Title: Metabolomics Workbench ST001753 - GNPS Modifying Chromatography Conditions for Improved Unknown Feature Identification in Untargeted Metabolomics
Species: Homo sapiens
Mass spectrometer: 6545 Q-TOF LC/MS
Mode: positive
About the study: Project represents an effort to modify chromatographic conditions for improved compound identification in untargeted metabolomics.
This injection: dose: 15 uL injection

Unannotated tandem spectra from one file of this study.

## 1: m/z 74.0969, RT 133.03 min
* 44.050[29]
* 46.065[100]
* 74.096[22]

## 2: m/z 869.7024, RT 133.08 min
* 75.043[1]
* 86.103[2]
* 208.107[2]
* 287.132[1]
* 587.999[2]
* 606.552[1]
* 629.537[1]
* 642.498[1]
* 664.904[1]
* 740.948[1]
* 741.704[1]
* 839.097[1]
* 863.862[1]
* 869.701[100]

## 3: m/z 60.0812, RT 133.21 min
* 43.018[4]
* 44.050[100]
* 45.057[24]
* 60.081[17]

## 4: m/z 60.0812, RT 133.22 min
* 43.018[6]
* 43.030[3]
* 44.050[100]
* 45.058[36]
* 60.081[16]

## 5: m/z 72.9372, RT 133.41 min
* 41.038[11]
* 42.033[6]
* 43.017[6]
* 44.050[30]
* 45.034[23]
* 55.934[100]
* 57.052[4]
* 72.937[81]

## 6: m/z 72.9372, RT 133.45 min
* 41.038[9]
* 44.050[5]
* 45.034[21]
* 45.052[4]
* 45.058[3]
* 55.041[4]
* 55.934[80]
* 72.937[100]

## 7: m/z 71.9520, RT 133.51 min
* 41.039[8]
* 42.034[42]
* 44.050[77]
* 45.053[17]
* 56.048[9]
* 70.065[20]
* 71.952[100]

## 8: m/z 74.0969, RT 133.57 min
* 44.050[33]
* 45.057[7]
* 46.066[100]
* 74.096[15]

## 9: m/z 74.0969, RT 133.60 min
* 44.050[34]
* 45.058[4]
* 46.065[100]
* 74.096[14]

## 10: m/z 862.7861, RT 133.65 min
* 46.065[9]
* 151.110[9]
* 369.347[11]
* 478.395[9]
* 565.490[3]
* 575.508[4]
* 577.510[3]
* 582.780[3]
* 589.337[4]
* 673.457[4]
* 687.089[3]
* 753.697[5]
* 767.635[7]
* 862.783[100]

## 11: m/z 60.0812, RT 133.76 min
* 44.050[100]
* 45.058[39]
* 60.081[19]

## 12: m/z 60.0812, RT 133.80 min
* 43.018[5]
* 44.050[100]
* 45.058[42]
* 60.081[27]

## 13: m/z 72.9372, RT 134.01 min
* 41.038[13]
* 43.001[4]
* 43.018[11]
* 44.050[13]
* 44.998[8]
* 45.034[6]
* 55.934[96]
* 58.042[11]
* 58.059[5]
* 72.937[100]

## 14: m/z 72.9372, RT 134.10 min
* 41.039[11]
* 43.018[10]
* 45.034[8]
* 55.934[100]
* 58.028[4]
* 72.937[35]

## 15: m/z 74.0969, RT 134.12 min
* 44.050[19]
* 46.065[100]
* 74.096[26]

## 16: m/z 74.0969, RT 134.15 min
* 44.050[37]
* 45.058[7]
* 46.065[100]
* 74.096[23]

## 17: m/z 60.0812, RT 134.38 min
* 43.019[13]
* 43.054[3]
* 44.050[100]
* 45.058[29]
* 60.081[13]

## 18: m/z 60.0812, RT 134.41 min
* 43.018[11]
* 43.037[4]
* 44.050[100]
* 45.058[22]
* 60.081[23]

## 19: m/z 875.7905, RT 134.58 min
* 46.066[15]
* 67.055[3]
* 83.086[4]
* 575.502[43]
* 576.505[100]
* 577.511[13]
* 602.525[4]
* 603.534[17]
* 604.538[44]
* 605.540[3]
* 858.752[4]
* 875.787[39]

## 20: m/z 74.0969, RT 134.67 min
* 44.050[36]
* 46.066[100]
* 74.096[25]

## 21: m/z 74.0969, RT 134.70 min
* 44.050[40]
* 45.057[7]
* 46.065[100]
* 74.097[14]

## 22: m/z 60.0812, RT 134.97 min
* 43.018[10]
* 44.050[100]
* 45.058[27]
* 60.081[20]

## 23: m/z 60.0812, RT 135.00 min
* 43.018[4]
* 44.050[100]
* 45.058[41]
* 60.081[16]

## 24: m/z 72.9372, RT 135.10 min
* 41.040[11]
* 43.018[17]
* 43.054[6]
* 44.050[3]
* 44.997[9]
* 45.034[31]
* 55.055[7]
* 55.935[100]
* 72.937[93]

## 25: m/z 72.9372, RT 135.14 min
* 41.038[5]
* 42.034[25]
* 42.136[1]
* 44.050[19]
* 45.034[29]
* 55.935[28]
* 56.049[2]
* 57.059[8]
* 58.065[4]
* 70.064[8]
* 72.937[100]

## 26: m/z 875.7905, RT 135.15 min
* 46.065[5]
* 575.502[50]
* 576.505[100]
* 577.512[10]
* 578.521[9]
* 601.519[3]
* 602.522[10]
* 603.533[20]
* 604.536[45]
* 605.538[5]
* 858.762[6]
* 875.785[39]

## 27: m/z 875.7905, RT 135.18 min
* 575.503[41]
* 576.505[100]
* 577.511[12]
* 578.522[11]
* 601.514[6]
* 602.520[11]
* 603.533[21]
* 604.538[51]
* 605.544[4]
* 858.758[6]
* 875.785[36]

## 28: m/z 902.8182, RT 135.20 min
* 46.066[100]
* 902.813[11]

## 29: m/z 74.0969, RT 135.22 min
* 44.050[45]
* 45.058[3]
* 46.066[100]
* 74.097[19]

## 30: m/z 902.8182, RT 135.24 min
* 46.065[100]
* 902.815[10]
